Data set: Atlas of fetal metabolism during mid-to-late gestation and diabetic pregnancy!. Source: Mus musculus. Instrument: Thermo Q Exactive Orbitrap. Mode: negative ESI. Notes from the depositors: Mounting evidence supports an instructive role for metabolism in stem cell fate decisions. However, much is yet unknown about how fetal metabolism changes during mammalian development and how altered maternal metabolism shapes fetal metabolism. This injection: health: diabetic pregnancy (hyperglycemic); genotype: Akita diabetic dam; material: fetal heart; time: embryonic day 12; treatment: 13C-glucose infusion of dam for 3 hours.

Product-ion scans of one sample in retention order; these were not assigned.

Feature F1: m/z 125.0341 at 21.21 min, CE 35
tall, >20%: m/z 65.841, 75.814, 88.459, 68.289, 59.733, 58.347

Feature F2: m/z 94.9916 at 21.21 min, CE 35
tall, >20%: m/z 94.992, 76.969
short, <5%: m/z 58.971

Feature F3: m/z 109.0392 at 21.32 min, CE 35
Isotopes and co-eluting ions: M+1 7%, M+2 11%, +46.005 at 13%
tall, >20%: m/z 91.244, 99.677, 68.013, 98.765, 65.514, 92.349, 81.728, 59.482

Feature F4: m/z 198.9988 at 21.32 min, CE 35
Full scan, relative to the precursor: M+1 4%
tall, >20%: m/z 128.995, 58.992, 68.994
medium, 5-20%: m/z 146.986, 154.958, 78.958

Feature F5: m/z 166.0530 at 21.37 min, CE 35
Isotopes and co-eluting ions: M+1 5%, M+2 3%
tall, >20%: m/z 166.053, 79.956
medium, 5-20%: m/z 68.994
short, <5%: m/z 122.966, 80.964, 140.977

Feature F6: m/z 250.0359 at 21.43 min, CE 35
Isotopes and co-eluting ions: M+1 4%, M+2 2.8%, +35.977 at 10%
tall, >20%: m/z 166.053

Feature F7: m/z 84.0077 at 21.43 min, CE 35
tall, >20%: m/z 63.032, 50.326, 53.550

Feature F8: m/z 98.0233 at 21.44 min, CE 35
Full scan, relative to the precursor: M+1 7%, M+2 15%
tall, >20%: m/z 98.023
medium, 5-20%: m/z 68.994
short, <5%: m/z 60.992, 50.947, 72.055

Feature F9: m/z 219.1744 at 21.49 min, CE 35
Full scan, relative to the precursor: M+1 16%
tall, >20%: m/z 219.174
short, <5%: m/z 94.991, 78.957

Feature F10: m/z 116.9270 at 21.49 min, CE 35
tall, >20%: m/z 116.927, 60.992, 73.028
medium, 5-20%: m/z 99.924, 72.968
short, <5%: m/z 99.007, 74.992, 59.013

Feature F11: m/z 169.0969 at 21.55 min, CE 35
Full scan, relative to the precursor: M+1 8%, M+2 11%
tall, >20%: m/z 169.097
medium, 5-20%: m/z 125.096, 94.992, 153.093, 82.029
short, <5%: m/z 62.954

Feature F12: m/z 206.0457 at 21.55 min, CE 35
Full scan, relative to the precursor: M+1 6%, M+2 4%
tall, >20%: m/z 166.053
medium, 5-20%: m/z 74.992, 79.956, 188.938

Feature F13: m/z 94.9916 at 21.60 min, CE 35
tall, >20%: m/z 94.991, 76.969
short, <5%: m/z 58.970

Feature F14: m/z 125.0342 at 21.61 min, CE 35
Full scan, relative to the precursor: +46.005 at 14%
tall, >20%: m/z 125.034, 79.017, 103.086, 110.036

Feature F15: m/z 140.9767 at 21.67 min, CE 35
tall, >20%: m/z 74.992
medium, 5-20%: m/z 56.994, 75.993

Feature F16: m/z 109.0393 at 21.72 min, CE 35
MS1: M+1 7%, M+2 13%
tall, >20%: m/z 91.242, 80.994, 99.894, 88.004

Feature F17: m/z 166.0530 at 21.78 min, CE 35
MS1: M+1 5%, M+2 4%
tall, >20%: m/z 166.053, 79.956
medium, 5-20%: m/z 68.994
short, <5%: m/z 122.966, 80.964, 140.976

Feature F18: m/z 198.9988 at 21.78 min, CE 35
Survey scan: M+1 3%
tall, >20%: m/z 128.995, 68.994, 58.992
medium, 5-20%: m/z 78.958, 146.986, 154.958

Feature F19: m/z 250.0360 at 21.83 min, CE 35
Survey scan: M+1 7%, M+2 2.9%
tall, >20%: m/z 166.053

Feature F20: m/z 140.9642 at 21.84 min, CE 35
tall, >20%: m/z 74.992
medium, 5-20%: m/z 75.993, 56.995

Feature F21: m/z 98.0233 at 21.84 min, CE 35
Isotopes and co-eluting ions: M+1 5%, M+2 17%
tall, >20%: m/z 98.023
medium, 5-20%: m/z 68.994
short, <5%: m/z 53.894, 73.078, 50.047

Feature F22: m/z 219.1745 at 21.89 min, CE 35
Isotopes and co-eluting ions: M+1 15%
tall, >20%: m/z 219.175
short, <5%: m/z 94.992

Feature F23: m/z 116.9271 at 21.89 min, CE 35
tall, >20%: m/z 116.927, 60.992
medium, 5-20%: m/z 99.924, 73.028, 72.968
short, <5%: m/z 74.992, 59.012, 90.970, 67.026

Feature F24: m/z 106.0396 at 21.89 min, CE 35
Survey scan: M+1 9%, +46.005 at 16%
tall, >20%: m/z 106.039
medium, 5-20%: m/z 65.013, 103.919, 87.924, 63.961

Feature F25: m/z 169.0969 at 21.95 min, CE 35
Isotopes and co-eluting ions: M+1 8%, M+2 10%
tall, >20%: m/z 169.097
medium, 5-20%: m/z 94.992, 125.096, 81.951, 68.012
short, <5%: m/z 116.860, 82.067

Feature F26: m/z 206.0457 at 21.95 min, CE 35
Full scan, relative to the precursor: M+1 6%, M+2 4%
tall, >20%: m/z 166.053
medium, 5-20%: m/z 79.956, 188.939
short, <5%: m/z 74.992

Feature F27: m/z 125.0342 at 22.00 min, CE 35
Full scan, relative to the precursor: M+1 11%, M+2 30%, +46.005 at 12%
tall, >20%: m/z 125.034, 65.997, 114.852, 91.859, 83.053, 61.950

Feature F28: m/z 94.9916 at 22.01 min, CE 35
tall, >20%: m/z 94.992, 76.969
short, <5%: m/z 58.970

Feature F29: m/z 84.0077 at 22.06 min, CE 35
tall, >20%: m/z 66.018, 71.977, 66.069, 70.965, 50.921, 79.989, 69.888, 63.924, 50.958, 79.084

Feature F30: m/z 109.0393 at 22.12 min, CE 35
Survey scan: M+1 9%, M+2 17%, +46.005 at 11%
tall, >20%: m/z 68.013, 93.224, 68.843, 83.919, 94.643, 98.768, 60.853, 54.240, 63.759, 65.738

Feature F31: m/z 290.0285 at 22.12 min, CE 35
tall, >20%: m/z 166.053
short, <5%: m/z 79.956, 59.082, 74.992

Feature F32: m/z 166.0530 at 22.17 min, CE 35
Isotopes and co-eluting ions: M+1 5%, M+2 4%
tall, >20%: m/z 166.053, 79.956
medium, 5-20%: m/z 68.994
short, <5%: m/z 122.966, 80.964, 140.976

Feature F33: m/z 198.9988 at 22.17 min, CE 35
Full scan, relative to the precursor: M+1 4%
tall, >20%: m/z 128.995, 68.994, 58.992
medium, 5-20%: m/z 78.958, 146.986, 154.958

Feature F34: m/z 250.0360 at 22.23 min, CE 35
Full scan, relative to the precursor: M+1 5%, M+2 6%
tall, >20%: m/z 166.053
short, <5%: m/z 79.956

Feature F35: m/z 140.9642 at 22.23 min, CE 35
tall, >20%: m/z 74.992
medium, 5-20%: m/z 75.993, 56.994

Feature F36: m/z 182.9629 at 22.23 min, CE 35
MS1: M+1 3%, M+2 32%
tall, >20%: m/z 112.960
medium, 5-20%: m/z 112.984
short, <5%: m/z 182.962

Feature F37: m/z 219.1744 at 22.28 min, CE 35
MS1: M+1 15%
tall, >20%: m/z 219.175
short, <5%: m/z 78.957

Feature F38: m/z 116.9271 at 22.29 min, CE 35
tall, >20%: m/z 116.927, 60.992, 73.028
medium, 5-20%: m/z 99.925, 72.968, 59.012
short, <5%: m/z 74.992, 99.007

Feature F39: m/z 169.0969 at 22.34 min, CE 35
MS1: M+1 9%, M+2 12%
tall, >20%: m/z 169.097
medium, 5-20%: m/z 125.096, 94.992, 142.122, 71.012
short, <5%: m/z 79.998

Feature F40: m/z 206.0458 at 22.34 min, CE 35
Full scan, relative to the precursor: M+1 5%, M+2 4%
tall, >20%: m/z 166.053
medium, 5-20%: m/z 79.956, 188.938

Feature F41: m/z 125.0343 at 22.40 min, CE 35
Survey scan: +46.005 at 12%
tall, >20%: m/z 125.034, 68.001, 97.374, 87.736, 83.628, 123.177, 100.008

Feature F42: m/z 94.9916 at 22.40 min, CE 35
tall, >20%: m/z 94.992, 76.969
short, <5%: m/z 58.971

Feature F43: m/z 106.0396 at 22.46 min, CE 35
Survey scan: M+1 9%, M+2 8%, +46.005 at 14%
tall, >20%: m/z 106.039, 65.013
medium, 5-20%: m/z 87.924, 103.919, 79.029, 80.070

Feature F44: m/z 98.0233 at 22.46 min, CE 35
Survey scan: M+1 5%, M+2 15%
tall, >20%: m/z 98.023
medium, 5-20%: m/z 68.994
short, <5%: m/z 83.993, 60.992

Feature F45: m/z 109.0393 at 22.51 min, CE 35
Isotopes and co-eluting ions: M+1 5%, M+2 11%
tall, >20%: m/z 83.559, 58.049, 81.284, 59.924

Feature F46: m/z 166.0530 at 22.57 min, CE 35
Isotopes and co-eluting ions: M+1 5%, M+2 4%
tall, >20%: m/z 166.053, 79.956
medium, 5-20%: m/z 68.994
short, <5%: m/z 122.966, 80.964, 140.976

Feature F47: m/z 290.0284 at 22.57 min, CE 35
tall, >20%: m/z 166.053
medium, 5-20%: m/z 74.992
short, <5%: m/z 79.956

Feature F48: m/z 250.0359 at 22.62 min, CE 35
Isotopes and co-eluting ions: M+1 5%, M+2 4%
tall, >20%: m/z 166.053

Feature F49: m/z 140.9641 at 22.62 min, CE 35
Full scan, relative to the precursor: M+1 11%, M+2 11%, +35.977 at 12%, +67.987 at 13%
tall, >20%: m/z 74.992
medium, 5-20%: m/z 75.993

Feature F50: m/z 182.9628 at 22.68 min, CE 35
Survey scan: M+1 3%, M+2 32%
tall, >20%: m/z 112.960
short, <5%: m/z 112.984

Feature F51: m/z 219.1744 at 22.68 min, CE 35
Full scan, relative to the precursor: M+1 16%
tall, >20%: m/z 219.174
short, <5%: m/z 219.261, 219.134, 219.098, 219.220

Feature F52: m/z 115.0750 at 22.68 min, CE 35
tall, >20%: m/z 71.012, 115.075
medium, 5-20%: m/z 74.992, 68.994, 71.049, 73.039, 59.012

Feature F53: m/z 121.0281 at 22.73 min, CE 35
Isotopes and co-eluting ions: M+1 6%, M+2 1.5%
tall, >20%: m/z 121.028, 94.991
medium, 5-20%: m/z 93.033
short, <5%: m/z 108.020

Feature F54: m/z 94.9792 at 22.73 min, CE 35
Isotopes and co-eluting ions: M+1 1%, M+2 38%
tall, >20%: m/z 76.969, 94.979

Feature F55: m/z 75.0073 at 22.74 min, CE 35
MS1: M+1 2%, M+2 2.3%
tall, >20%: m/z 75.007
short, <5%: m/z 72.992, 52.584, 56.563

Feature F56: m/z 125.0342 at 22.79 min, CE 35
tall, >20%: m/z 125.034, 67.029, 120.139, 75.044

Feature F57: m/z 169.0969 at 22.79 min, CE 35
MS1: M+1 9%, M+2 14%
tall, >20%: m/z 169.097
medium, 5-20%: m/z 125.096, 71.012, 81.952, 142.122
short, <5%: m/z 152.106, 128.036, 58.987, 80.021

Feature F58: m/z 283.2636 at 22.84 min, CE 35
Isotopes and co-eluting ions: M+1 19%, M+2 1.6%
tall, >20%: m/z 283.263
short, <5%: m/z 166.053

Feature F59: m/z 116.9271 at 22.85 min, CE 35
tall, >20%: m/z 116.927, 60.992
medium, 5-20%: m/z 73.028, 99.924, 72.968
short, <5%: m/z 106.909, 74.992, 69.960, 103.115

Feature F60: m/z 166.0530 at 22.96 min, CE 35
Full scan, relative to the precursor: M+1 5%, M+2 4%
tall, >20%: m/z 166.053, 79.956
medium, 5-20%: m/z 68.994
short, <5%: m/z 80.964, 122.966
